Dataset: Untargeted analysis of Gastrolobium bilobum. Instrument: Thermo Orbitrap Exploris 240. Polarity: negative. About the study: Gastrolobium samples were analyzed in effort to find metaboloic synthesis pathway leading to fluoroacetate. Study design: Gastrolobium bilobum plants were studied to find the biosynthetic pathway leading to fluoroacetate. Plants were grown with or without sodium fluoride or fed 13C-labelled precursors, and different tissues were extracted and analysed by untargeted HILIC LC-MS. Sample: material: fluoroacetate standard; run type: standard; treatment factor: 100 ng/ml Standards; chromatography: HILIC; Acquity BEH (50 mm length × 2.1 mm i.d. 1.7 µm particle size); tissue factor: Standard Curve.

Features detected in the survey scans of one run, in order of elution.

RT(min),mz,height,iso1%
1.79,219.9628,1.0e5,-
1.79,296.9408,8.7e4,-
1.79,375.8780,4.0e4,-
1.79,476.8442,3.3e4,-
1.79,192.9288,2.8e4,-
1.79,142.9818,1.6e5,-
1.79,247.9600,9.4e4,-
1.79,240.9288,7.5e4,-
1.79,300.9120,5.5e4,-
1.79,386.8418,2.4e4,-
1.79,137.0244,3.2e4,-
1.80,310.9021,7.5e4,-
1.80,386.8591,6.1e4,-
1.80,125.9000,4.1e4,-
1.80,210.9836,3.0e4,-
1.80,232.9247,2.6e5,-
1.80,118.9926,2.1e5,-
1.80,278.9304,1.4e5,-
1.80,242.9998,6.8e4,-
1.80,159.8694,3.2e4,-
1.80,256.9204,3.2e4,-
1.80,408.8575,3.4e4,-
1.80,147.0187,2.5e4,-
1.80,191.9319,2.4e4,-
1.80,238.8701,2.7e4,-
1.80,162.9867,2.6e4,-
1.81,238.9317,2.1e5,-
1.81,308.9329,5.3e4,-
1.81,318.8717,5.0e4,-
1.81,288.9544,3.6e4,-
1.81,220.9596,1.3e5,-
1.81,444.9079,3.5e4,-
1.81,173.9575,1.1e5,-
1.81,163.9857,4.6e4,-
1.81,280.9266,4.0e4,-
1.81,174.9542,1.5e5,-
1.81,233.9240,4.2e4,-
1.81,199.0066,3.2e4,-
1.81,298.8875,2.9e4,-
1.81,317.1114,2.7e4,-
1.81,203.0740,2.6e4,-
1.82,112.9804,5.1e4,-
1.82,540.8212,3.1e4,-
1.82,460.8825,3.4e4,-
1.82,84.9907,5.0e4,-
1.82,203.0753,2.8e4,-
1.82,101.9809,6.7e4,-
1.82,308.9162,6.4e4,-
1.82,223.7985,2.8e4,-
1.83,452.8496,6.0e4,-
1.83,121.0394,3.5e4,-
1.83,166.9938,2.7e4,-
1.83,376.9201,5.2e4,-
1.83,396.8926,3.5e4,-
1.83,96.0203,3.3e4,-
1.83,376.9038,5.1e4,-
1.83,230.9697,3.1e4,-
1.83,63.9926,3.1e4,-
1.83,237.8711,2.7e4,-
1.83,244.9854,8.8e4,-
1.83,232.7639,7.4e4,-
1.83,234.7615,5.5e4,-
1.83,220.9664,3.1e4,-
1.84,188.9332,5.6e4,-
1.84,145.9770,2.7e4,-
1.84,191.9320,2.6e4,-
1.84,180.9895,2.5e4,-
1.84,154.9474,9.3e4,-
1.84,207.9187,3.6e4,-
1.84,229.0015,3.6e4,-
1.84,234.8322,6.2e4,-
1.84,174.0020,5.7e4,-
1.84,147.0187,4.0e4,-
1.84,444.9079,3.5e4,-
1.84,82.0285,2.9e4,-
1.84,311.1690,2.6e4,-
1.84,172.9414,2.4e4,-
1.84,314.9318,2.4e4,-
1.84,324.9082,4.7e4,-
1.84,322.9139,3.5e4,-
1.84,279.9297,3.1e4,-
1.85,230.7664,4.9e4,-
1.85,458.8682,4.0e4,-
1.85,463.8812,2.9e4,-
1.85,242.9435,7.7e4,-
1.85,472.8336,5.2e4,-
1.85,176.8174,3.1e4,-
1.85,118.0160,2.4e4,-
1.85,327.9061,4.8e4,-
1.85,386.9399,2.5e4,-
1.85,235.9261,9.0e4,-
1.85,240.9454,8.0e4,-
1.86,224.8035,9.5e4,-
1.86,520.8369,4.5e4,-
1.86,108.9356,3.4e4,-
1.86,134.0347,3.0e4,-
1.86,227.0594,5.1e4,-
1.86,294.9824,3.2e4,-
1.86,558.8868,3.0e4,-
1.86,100.9051,4.7e4,-
1.86,138.8602,9.2e4,-
1.86,478.8519,5.4e4,-
1.86,424.9279,4.9e4,-
1.86,324.8904,2.7e4,-
1.87,68.9957,1.2e5,-
1.87,410.8646,8.9e4,-
1.87,333.9382,8.4e4,-
1.87,546.8394,4.2e4,-
1.87,181.9765,3.3e4,-
1.87,236.7589,2.8e4,-
1.87,334.9200,2.7e4,-
1.87,196.9469,4.2e4,-
1.87,234.8720,2.4e4,-
1.87,384.8620,1.3e5,-
1.87,159.8694,3.9e4,-
1.87,463.8812,2.9e4,-
1.87,157.8720,1.3e5,-
1.87,256.9205,3.0e4,-
1.87,184.9929,2.9e4,-
1.88,310.9310,6.4e4,-
1.88,96.9696,2.7e4,-
1.88,332.9219,2.5e5,10
1.88,411.8812,3.0e4,-
1.88,353.8959,2.9e4,-
1.88,308.9331,2.4e4,-
1.88,462.8783,2.1e5,-
1.88,80.9748,2.0e5,-
1.88,374.9066,1.2e5,-
1.88,194.9886,6.1e4,-
1.88,378.9184,5.6e4,-
1.88,229.0015,3.6e4,-
1.88,540.8216,2.9e4,-
1.88,192.8406,2.7e4,-
1.88,464.8806,2.6e4,-
1.88,239.9032,2.5e4,-
1.88,215.0330,2.4e4,-
1.88,356.9404,5.8e4,-
1.88,187.0976,4.3e4,-
1.88,82.0285,3.4e4,-
1.89,442.8941,9.8e4,-
1.89,174.9557,9.0e4,-
1.89,265.9507,6.6e4,-
1.89,178.8152,5.0e4,-
1.89,614.8273,3.2e4,-
1.89,416.8831,2.9e4,-
1.89,157.0118,5.1e4,-
1.89,446.9060,4.3e4,-
1.89,264.9345,1.9e5,-
1.89,530.8659,1.3e5,-
1.89,484.8706,4.2e4,-
1.89,328.9047,2.8e4,-
1.89,400.9093,2.3e5,-
1.89,226.8013,7.2e4,-
1.89,401.9257,6.4e4,-
1.89,578.8686,5.2e4,-
1.89,128.0353,2.9e4,-
1.90,598.8531,8.7e4,-
1.90,230.9698,5.5e4,-
1.90,469.9140,4.4e4,-
1.90,626.8739,3.6e4,-
1.90,348.8959,3.2e4,-
1.90,137.0244,2.9e4,-
1.90,227.0568,5.7e4,-
1.90,79.0176,5.2e4,-
1.90,147.0186,3.9e4,-
1.90,288.9536,3.5e4,-
1.90,225.7960,2.6e4,-
1.90,512.8783,2.6e4,-
1.90,155.8742,1.9e5,-
1.90,536.8839,1.4e5,-
1.90,510.8816,7.6e4,-
1.90,558.8869,4.5e4,-
1.90,580.8665,4.2e4,-
1.90,646.8570,3.8e4,-
1.90,144.8944,3.1e4,-
1.90,666.8412,2.9e4,-
1.90,422.9126,2.8e4,-
1.90,468.8966,2.2e5,-
1.90,227.0533,4.3e4,-
1.90,89.9411,4.2e4,-
1.90,606.8714,3.0e4,-
1.91,454.9275,4.2e4,-
1.91,470.8950,3.0e4,-
1.91,123.9021,7.8e4,-
1.91,392.8954,5.7e4,-
1.91,250.9648,4.5e4,-
1.91,444.8911,4.4e4,-
1.91,117.0194,3.8e4,-
1.91,538.8841,3.3e4,-
1.91,134.0347,3.1e4,-
1.91,121.0394,3.1e4,-
1.91,385.9388,1.4e5,33
1.91,318.9524,7.3e4,-
1.91,100.9050,4.3e4,-
1.91,96.0203,4.2e4,-
1.91,142.8966,3.7e4,-
1.91,108.9356,3.0e4,-
1.91,203.0740,3.0e4,-
1.91,604.8709,9.5e4,-
1.91,766.8530,6.3e4,-
